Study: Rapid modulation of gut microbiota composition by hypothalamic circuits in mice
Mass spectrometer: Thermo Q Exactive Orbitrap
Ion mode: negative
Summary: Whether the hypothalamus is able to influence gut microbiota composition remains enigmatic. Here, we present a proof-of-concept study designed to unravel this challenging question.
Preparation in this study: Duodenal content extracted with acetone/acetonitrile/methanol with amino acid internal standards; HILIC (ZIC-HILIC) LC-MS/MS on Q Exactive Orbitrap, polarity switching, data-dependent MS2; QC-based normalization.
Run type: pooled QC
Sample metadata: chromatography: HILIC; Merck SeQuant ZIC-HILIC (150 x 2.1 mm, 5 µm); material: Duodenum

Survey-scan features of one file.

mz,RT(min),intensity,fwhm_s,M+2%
155.8754,24.61,3.5e4,29,-
245.9034,24.61,3.3e4,29,-
333.9382,24.61,2.9e4,39,-
68.9958,24.66,4.8e5,45,-
159.9874,24.66,4.9e4,218,-
117.9299,24.66,4.1e4,29,-
162.8949,24.66,4.0e4,35,-
115.0050,24.66,3.6e4,64,-
178.9213,24.66,3.6e4,35,-
173.9664,24.66,3.6e4,36,-
127.9405,24.66,3.5e4,93,-
113.0257,24.72,4.8e4,84,-
130.0521,24.72,4.6e4,135,-
144.0314,24.72,4.2e4,80,-
228.0644,24.72,3.8e4,42,-
177.9066,24.72,2.9e4,23,-
177.9534,24.82,3.5e4,32,-
127.0413,24.82,2.6e4,55,-
116.0366,24.88,4.3e4,71,-
171.9482,24.88,2.5e4,32,-
238.9319,24.93,4.0e4,103,-
210.9695,24.93,3.4e4,68,-
90.9869,24.98,6.5e4,45,-
191.9295,24.98,3.9e4,39,-
299.9312,24.98,2.5e4,16,-
182.9976,25.04,1.2e5,100,-
146.9731,25.04,6.8e4,157,-
158.9920,25.04,4.2e4,51,-
130.0884,25.04,3.9e4,23,-
264.9341,25.04,3.6e4,45,-
165.0314,25.09,3.0e4,70,-
91.9908,25.20,6.2e4,80,-
194.0828,25.25,3.5e4,26,-
68.9958,25.30,5.5e5,26,-
90.9812,25.30,3.8e5,54,-
91.0283,25.30,3.4e5,22,-
159.8877,25.30,2.6e4,22,-
302.9417,25.30,2.4e4,22,-
90.9930,25.36,1.4e5,48,-
209.0672,25.36,4.7e4,103,-
127.9405,25.36,3.3e4,42,-
61.9753,25.36,2.4e4,26,-
154.9292,25.36,2.2e4,23,-
90.9884,25.41,9.1e4,26,-
102.9497,25.41,3.5e4,26,-
91.0149,25.46,1.6e5,29,-
197.8528,25.46,1.1e5,86,-
225.9269,25.46,6.3e4,119,-
141.9868,25.46,3.1e4,26,-
183.8494,25.46,2.2e4,22,-
182.9980,25.52,1.3e5,26,-
146.9841,25.52,8.8e4,54,-
265.9503,25.52,5.3e4,183,-
159.9663,25.52,4.7e4,80,-
165.8377,25.52,3.3e4,29,-
125.9300,25.52,3.2e4,22,-
238.8586,25.52,3.1e4,19,-
170.8343,25.57,1.6e5,115,-
92.0107,25.57,9.0e4,32,-
286.9116,25.57,4.2e4,48,-
267.8740,25.57,3.2e4,19,-
207.0516,25.62,1.5e5,96,-
148.0450,25.62,5.1e4,35,-
264.9343,25.62,3.7e4,48,-
208.9739,25.62,3.6e4,22,-
165.0425,25.62,2.9e4,19,-
176.8442,25.62,2.4e4,67,-
91.0274,25.68,3.8e5,54,-
98.0256,25.68,7.1e4,118,-
199.8504,25.68,6.3e4,115,-
183.0045,25.68,3.6e4,26,-
183.0553,25.68,3.1e4,48,-
160.8980,25.68,3.1e4,32,-
254.0153,25.68,2.8e4,38,-
157.0129,25.73,2.8e5,192,-
214.9541,25.73,5.9e4,144,-
235.9264,25.73,4.9e4,64,-
333.8651,25.73,2.5e4,26,-
91.0271,25.78,1.5e5,13,-
143.0724,25.78,3.1e4,61,-
90.9804,26.00,2.7e5,45,-
195.8559,26.00,9.2e4,112,-
255.9217,26.00,5.2e4,67,-
174.8295,26.00,5.1e4,109,-
182.9973,26.05,1.5e5,74,-
168.8372,26.05,1.2e5,93,-
172.8310,26.05,9.5e4,70,-
140.0366,26.05,4.5e4,77,-
257.9188,26.05,4.0e4,45,-
343.8940,26.05,3.9e4,29,-
210.8678,26.05,3.1e4,48,-
196.9476,26.05,3.0e4,32,-
213.9173,26.10,7.5e4,131,-
208.9742,26.10,4.0e4,67,-
158.0834,26.10,3.4e4,16,-
155.0473,26.10,3.1e4,32,-
159.9730,26.16,1.5e5,417,-
237.9504,26.16,9.0e4,102,-
61.9863,26.16,6.8e4,89,-
296.8910,26.16,3.4e4,26,-
